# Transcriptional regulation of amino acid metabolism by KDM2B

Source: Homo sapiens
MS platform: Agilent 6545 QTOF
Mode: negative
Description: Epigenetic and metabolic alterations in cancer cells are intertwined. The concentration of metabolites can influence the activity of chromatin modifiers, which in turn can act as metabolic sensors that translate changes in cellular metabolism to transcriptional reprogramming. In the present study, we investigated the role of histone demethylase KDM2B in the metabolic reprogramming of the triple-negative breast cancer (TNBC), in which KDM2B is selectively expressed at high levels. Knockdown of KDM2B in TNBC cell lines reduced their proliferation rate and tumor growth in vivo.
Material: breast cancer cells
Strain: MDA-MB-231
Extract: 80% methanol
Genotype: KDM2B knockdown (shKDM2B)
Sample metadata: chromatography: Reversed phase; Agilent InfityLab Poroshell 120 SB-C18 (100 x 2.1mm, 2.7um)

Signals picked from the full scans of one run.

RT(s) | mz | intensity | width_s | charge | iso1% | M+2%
345 | 249.0206 | 5.4e4 | 34 | - | - | -
346 | 615.2096 | 4.8e4 | 4 | 1 | 31 | -
346 | 491.6453 | 4.1e4 | 5 | 2 | 61 | -
347 | 516.1767 | 1.7e5 | 4 | 1 | 23 | 7
347 | 419.2423 | 6.1e4 | 3 | 1 | 21 | -
347 | 331.1413 | 5.9e4 | 4 | 1 | 16 | -
347 | 144.0338 | 5.0e4 | 46 | - | - | -
347 | 525.1662 | 6.6e4 | 4 | 1 | 27 | -
348 | 197.0424 | 2.6e5 | 6 | 1 | 7 | -
348 | 187.0135 | 9.5e4 | 6 | - | - | -
348 | 98.0233 | 6.8e4 | 390 | - | - | -
348 | 235.0796 | 1.1e5 | 4 | - | - | -
348 | 221.8510 | 5.0e4 | 24 | - | - | -
348 | 274.9862 | 4.8e4 | 5 | - | - | -
348 | 274.1200 | 4.6e4 | 4 | - | - | -
349 | 85.0643 | 4.4e4 | 5 | - | - | -
350 | 176.0241 | 6.0e4 | 19 | - | - | -
351 | 215.0917 | 4.1e4 | 11 | - | - | -
351 | 369.0686 | 4.9e4 | 4 | 1 | 17 | 37
352 | 426.1349 | 8.3e4 | 4 | 1 | 23 | -
353 | 215.0818 | 1.2e5 | 4 | - | - | -
354 | 235.0221 | 7.8e4 | 20 | - | - | -
354 | 131.0336 | 6.8e4 | 19 | - | - | -
355 | 328.1515 | 9.1e4 | 4 | 1 | 16 | -
355 | 263.1397 | 4.2e4 | 4 | 1 | 23 | -
356 | 245.1029 | 1.4e5 | 68 | - | - | -
356 | 127.0752 | 4.7e4 | 61 | - | - | -
358 | 255.0874 | 4.4e4 | 30 | - | - | -
359 | 220.0645 | 1.5e5 | 3 | - | - | -
359 | 332.1256 | 5.3e4 | 4 | - | - | -
360 | 98.9476 | 5.4e4 | 86 | - | - | -
361 | 525.1659 | 7.4e4 | 4 | 1 | 28 | -
362 | 642.3216 | 1.4e5 | 4 | 1 | 32 | 7
362 | 452.1676 | 6.3e4 | 4 | 1 | 22 | -
362 | 246.0386 | 4.4e4 | 4 | - | - | -
363 | 130.0160 | 4.4e4 | 6 | - | - | -
364 | 336.1562 | 3.2e5 | 4 | 1 | 16 | 2
364 | 243.0872 | 5.0e4 | 48 | 1 | 17 | -
364 | 422.1580 | 3.0e5 | 4 | 1 | 19 | 4
364 | 164.9264 | 1.0e5 | 16 | - | - | -
